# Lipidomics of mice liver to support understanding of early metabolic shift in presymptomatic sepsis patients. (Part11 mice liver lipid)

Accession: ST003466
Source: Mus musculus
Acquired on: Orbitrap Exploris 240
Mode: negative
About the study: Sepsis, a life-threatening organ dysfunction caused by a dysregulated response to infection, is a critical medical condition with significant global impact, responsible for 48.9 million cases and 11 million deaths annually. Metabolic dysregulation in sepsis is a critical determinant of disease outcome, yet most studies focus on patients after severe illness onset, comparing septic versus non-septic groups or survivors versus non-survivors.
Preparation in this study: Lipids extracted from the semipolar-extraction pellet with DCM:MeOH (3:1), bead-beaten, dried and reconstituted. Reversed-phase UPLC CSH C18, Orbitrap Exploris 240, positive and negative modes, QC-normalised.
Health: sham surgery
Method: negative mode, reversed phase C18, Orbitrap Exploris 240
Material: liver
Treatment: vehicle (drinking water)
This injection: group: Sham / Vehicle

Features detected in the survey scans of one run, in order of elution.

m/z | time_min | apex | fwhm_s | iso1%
1074.442 | 8.43 | 7.9e4 | 10 | -
790.537 | 8.44 | 3.6e5 | 10 | 47
876.498 | 8.44 | 3.3e5 | 10 | 49
798.481 | 8.44 | 2.0e5 | 9 | 45
1006.455 | 8.44 | 1.8e5 | 9 | 51
838.491 | 8.44 | 1.7e5 | 10 | 46
908.562 | 8.44 | 1.3e5 | 10 | 52
860.469 | 8.44 | 1.2e5 | 9 | 47
1068.425 | 8.44 | 1.2e5 | 9 | 58
854.509 | 8.44 | 1.1e5 | 9 | 64
944.485 | 8.44 | 1.0e5 | 10 | 50
824.484 | 8.44 | 9.9e4 | 11 | -
874.501 | 8.44 | 8.4e4 | 10 | 62
1136.414 | 8.44 | 7.4e4 | 11 | 45
892.471 | 8.44 | 7.0e4 | 10 | -
902.496 | 8.45 | 1.1e5 | 10 | 67
825.497 | 8.45 | 9.6e4 | 10 | 43
221.842 | 8.46 | 4.3e5 | 45 | -
215.868 | 8.46 | 2.9e5 | 16 | -
502.138 | 8.46 | 2.3e5 | 26 | 30
492.109 | 8.46 | 1.6e5 | 27 | 26
255.822 | 8.46 | 1.6e5 | 44 | -
263.889 | 8.46 | 1.3e5 | 26 | -
922.578 | 8.46 | 1.3e5 | 12 | -
512.166 | 8.46 | 1.3e5 | 23 | 24
313.968 | 8.46 | 9.2e4 | 3 | -
271.921 | 8.46 | 8.9e4 | 12 | -
928.438 | 8.46 | 7.6e4 | 11 | -
851.563 | 8.46 | 7.3e4 | 7 | -
241.946 | 8.46 | 6.8e4 | 3 | -
1000.439 | 8.47 | 1.2e5 | 9 | -
212.911 | 8.47 | 1.0e5 | 17 | -
923.581 | 8.49 | 8.7e4 | 11 | 29
984.549 | 8.49 | 7.4e4 | 12 | -
772.528 | 8.51 | 3.3e5 | 11 | 46
257.819 | 8.53 | 1.5e5 | 44 | -
205.840 | 8.54 | 3.3e5 | 21 | -
207.837 | 8.54 | 3.1e5 | 43 | -
209.834 | 8.54 | 1.0e5 | 33 | -
220.814 | 8.54 | 8.5e4 | 18 | -
